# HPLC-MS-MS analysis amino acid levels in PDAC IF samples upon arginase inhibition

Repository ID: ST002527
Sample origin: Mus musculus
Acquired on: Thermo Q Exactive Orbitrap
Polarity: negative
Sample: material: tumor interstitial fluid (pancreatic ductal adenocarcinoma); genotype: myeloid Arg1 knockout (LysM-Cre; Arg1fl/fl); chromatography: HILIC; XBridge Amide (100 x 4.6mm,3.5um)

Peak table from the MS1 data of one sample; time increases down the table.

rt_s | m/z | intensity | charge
390 | 346.1148 | 9.5e4 | -
390 | 377.1142 | 6.4e4 | -
390 | 286.9122 | 6.1e4 | -
390 | 191.1151 | 5.1e4 | -
390 | 196.9946 | 5.0e4 | -
390 | 117.9969 | 4.6e4 | -
390 | 227.0252 | 4.2e4 | -
390 | 232.9790 | 4.1e4 | -
390 | 223.1704 | 3.9e4 | -
390 | 447.0939 | 3.9e4 | -
390 | 241.0121 | 3.5e4 | -
390 | 176.8434 | 3.3e4 | -
390 | 320.9970 | 3.1e4 | -
390 | 154.9475 | 2.6e4 | -
391 | 360.2394 | 2.3e5 | -
391 | 71.0503 | 1.8e5 | -
391 | 261.1345 | 1.7e5 | -
391 | 122.9758 | 1.6e5 | -
391 | 159.0664 | 1.6e5 | -
391 | 260.9741 | 1.2e5 | -
391 | 232.9248 | 6.9e4 | -
391 | 99.0450 | 5.4e4 | -
391 | 97.0658 | 5.2e4 | -
391 | 209.9342 | 4.0e4 | -
391 | 235.0460 | 3.6e4 | -
391 | 303.0208 | 3.3e4 | -
391 | 133.0371 | 3.0e4 | -
393 | 87.0062 | 5.4e5 | -
393 | 86.9873 | 3.6e5 | -
393 | 178.0511 | 3.4e5 | -
393 | 86.9997 | 1.5e5 | -
393 | 174.0230 | 1.4e5 | -
393 | 293.0540 | 7.9e4 | -
393 | 87.0027 | 7.8e4 | -
393 | 87.0175 | 7.6e4 | -
393 | 130.0333 | 6.3e4 | -
393 | 139.0513 | 3.5e4 | -
393 | 126.0561 | 3.0e4 | -
394 | 87.0120 | 6.0e5 | 1
394 | 225.0437 | 2.5e5 | -
394 | 125.0245 | 2.4e5 | -
394 | 87.0129 | 2.2e5 | -
394 | 112.9857 | 2.0e5 | -
394 | 257.1760 | 1.6e5 | -
394 | 130.9573 | 1.6e5 | -
394 | 260.0410 | 1.2e5 | -
394 | 182.9967 | 1.0e5 | -
394 | 162.9385 | 1.0e5 | -
394 | 178.0302 | 9.5e4 | -
394 | 345.0941 | 8.3e4 | -
394 | 203.0928 | 7.5e4 | -
394 | 300.9213 | 6.9e4 | -
394 | 293.0697 | 5.7e4 | -
394 | 336.9712 | 5.6e4 | -
394 | 86.6323 | 5.1e4 | -
394 | 94.9906 | 4.6e4 | -
394 | 171.9866 | 4.4e4 | -
394 | 281.0893 | 4.1e4 | -
394 | 352.0676 | 3.9e4 | -
394 | 116.0434 | 2.7e4 | -
394 | 271.2281 | 2.7e4 | -
394 | 96.0091 | 2.3e4 | -
396 | 197.0068 | 5.5e5 | 1
396 | 144.9674 | 4.0e5 | -
396 | 160.9414 | 2.6e5 | -
396 | 212.9808 | 2.5e5 | -
396 | 188.0929 | 2.1e5 | -
396 | 165.0194 | 1.7e5 | -
396 | 261.0365 | 1.3e5 | -
396 | 87.0136 | 1.3e5 | -
396 | 146.9645 | 1.3e5 | -
396 | 87.0192 | 1.1e5 | -
396 | 86.9233 | 1.0e5 | -
396 | 173.0154 | 8.2e4 | -
396 | 84.0094 | 7.9e4 | -
396 | 244.9979 | 6.0e4 | -
396 | 104.0353 | 3.0e4 | -
397 | 124.9881 | 4.7e5 | 1
397 | 184.9858 | 3.0e5 | -
397 | 86.9869 | 2.6e5 | -
397 | 87.0452 | 1.8e5 | -
397 | 87.0182 | 1.6e5 | -
397 | 87.0942 | 1.1e5 | -
397 | 288.0362 | 9.4e4 | -
397 | 264.0348 | 9.3e4 | -
397 | 307.0672 | 9.0e4 | -
397 | 197.0317 | 7.3e4 | -
397 | 127.0038 | 6.4e4 | -
397 | 119.0461 | 5.0e4 | -
397 | 297.0465 | 4.9e4 | -
397 | 167.0352 | 4.6e4 | -
397 | 86.9246 | 4.5e4 | -
397 | 65.2578 | 4.3e4 | -
397 | 140.9831 | 4.3e4 | -
397 | 68.9982 | 4.2e4 | -
397 | 69.7606 | 3.7e4 | -
397 | 226.9575 | 3.6e4 | -
397 | 60.9930 | 2.9e4 | -
399 | 169.0120 | 3.3e5 | -
399 | 383.0471 | 2.1e5 | -
